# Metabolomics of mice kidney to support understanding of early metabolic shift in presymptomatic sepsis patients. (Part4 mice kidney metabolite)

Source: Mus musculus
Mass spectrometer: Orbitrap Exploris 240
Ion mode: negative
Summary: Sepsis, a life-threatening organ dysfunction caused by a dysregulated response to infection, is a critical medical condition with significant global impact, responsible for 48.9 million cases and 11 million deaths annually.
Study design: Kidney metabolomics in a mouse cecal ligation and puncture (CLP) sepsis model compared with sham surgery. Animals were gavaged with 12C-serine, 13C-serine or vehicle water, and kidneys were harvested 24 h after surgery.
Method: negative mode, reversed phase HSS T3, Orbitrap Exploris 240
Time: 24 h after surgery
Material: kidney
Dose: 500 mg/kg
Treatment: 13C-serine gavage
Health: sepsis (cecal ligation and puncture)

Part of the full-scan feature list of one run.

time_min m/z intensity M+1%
4.06 274.037 5.9e4 -
4.06 301.104 5.5e4 -
4.06 187.861 5.0e4 -
4.06 447.205 4.4e4 -
4.07 136.863 6.6e4 -
4.08 170.833 5.5e4 -
4.09 119.907 7.4e4 -
4.09 141.913 6.7e4 -
4.10 265.890 9.3e4 -
4.10 248.904 9.2e4 -
4.10 240.872 5.8e4 -
4.12 161.850 2.1e5 -
4.12 163.847 2.0e5 -
4.12 187.874 1.7e5 -
4.12 209.834 1.6e5 -
4.12 238.875 1.3e5 -
4.12 213.873 9.8e4 -
4.12 283.856 7.3e4 -
4.12 210.879 6.7e4 -
4.12 255.822 6.3e4 -
4.12 352.853 6.2e4 -
4.12 257.819 5.5e4 -
4.13 219.863 1.7e5 -
4.13 144.923 1.5e5 -
4.13 293.885 1.5e5 -
4.13 85.947 1.2e5 -
4.13 275.919 1.1e5 -
4.13 303.913 1.0e5 -
4.13 220.909 8.9e4 -
4.13 228.846 8.2e4 -
4.13 143.884 7.9e4 -
4.13 252.916 7.6e4 -
4.13 165.844 7.1e4 -
4.13 242.887 6.5e4 -
4.13 101.934 6.2e4 -
4.13 122.894 5.9e4 -
4.13 134.895 5.9e4 -
4.13 115.921 5.5e4 -
4.13 230.843 5.3e4 -
4.13 285.853 5.0e4 -
4.13 295.882 4.6e4 -
4.13 130.936 4.3e4 -
4.13 99.926 4.2e4 -
4.14 102.934 8.5e4 -
4.15 274.859 8.3e4 -
4.17 370.161 1.1e5 -
4.17 416.167 5.7e4 -
4.18 166.051 2.0e5 8
4.18 103.920 1.1e5 -
4.18 87.925 7.6e4 -
4.19 681.971 1.4e5 31
4.19 255.960 1.3e5 -
4.19 130.087 1.2e5 -
4.19 377.089 1.1e5 -
4.19 257.957 8.0e4 -
4.19 421.948 7.1e4 -
4.19 248.023 6.7e4 -
4.19 429.090 6.4e4 -
4.19 314.114 6.4e4 -
4.19 349.867 5.9e4 -
4.19 344.005 5.0e4 -
4.19 319.036 4.9e4 -
4.19 314.094 4.6e4 -
4.19 369.115 4.4e4 -
4.19 462.240 4.2e4 -
4.19 246.056 4.1e4 -
4.20 284.025 2.9e5 13
4.20 576.283 2.3e5 32
4.20 852.300 2.0e5 44
4.20 559.181 1.7e5 21
4.20 377.151 1.6e5 15
4.20 306.080 1.5e5 12
4.20 404.109 1.3e5 18
4.20 363.107 1.1e5 -
4.20 481.165 1.1e5 -
4.20 519.037 1.0e5 40
4.20 387.943 9.3e4 -
4.20 317.021 9.1e4 -
4.20 89.941 8.7e4 -
4.20 489.198 8.2e4 24
4.20 213.010 8.0e4 -
4.20 396.076 7.7e4 -
4.20 507.037 7.3e4 -
4.20 508.184 7.0e4 22
4.20 219.983 6.2e4 -
4.20 767.059 6.0e4 -
4.20 401.198 5.9e4 -
4.20 229.024 5.8e4 -
4.20 232.028 5.8e4 -
4.20 217.004 5.4e4 -
4.20 937.389 5.3e4 59
4.20 288.995 5.0e4 -
4.20 274.023 4.9e4 -
4.20 273.030 4.6e4 -
4.20 722.212 4.6e4 -
4.20 571.132 4.4e4 -
4.20 365.102 4.2e4 -
4.21 358.103 3.2e5 14
4.21 608.121 1.1e5 28
4.21 373.076 9.0e4 -
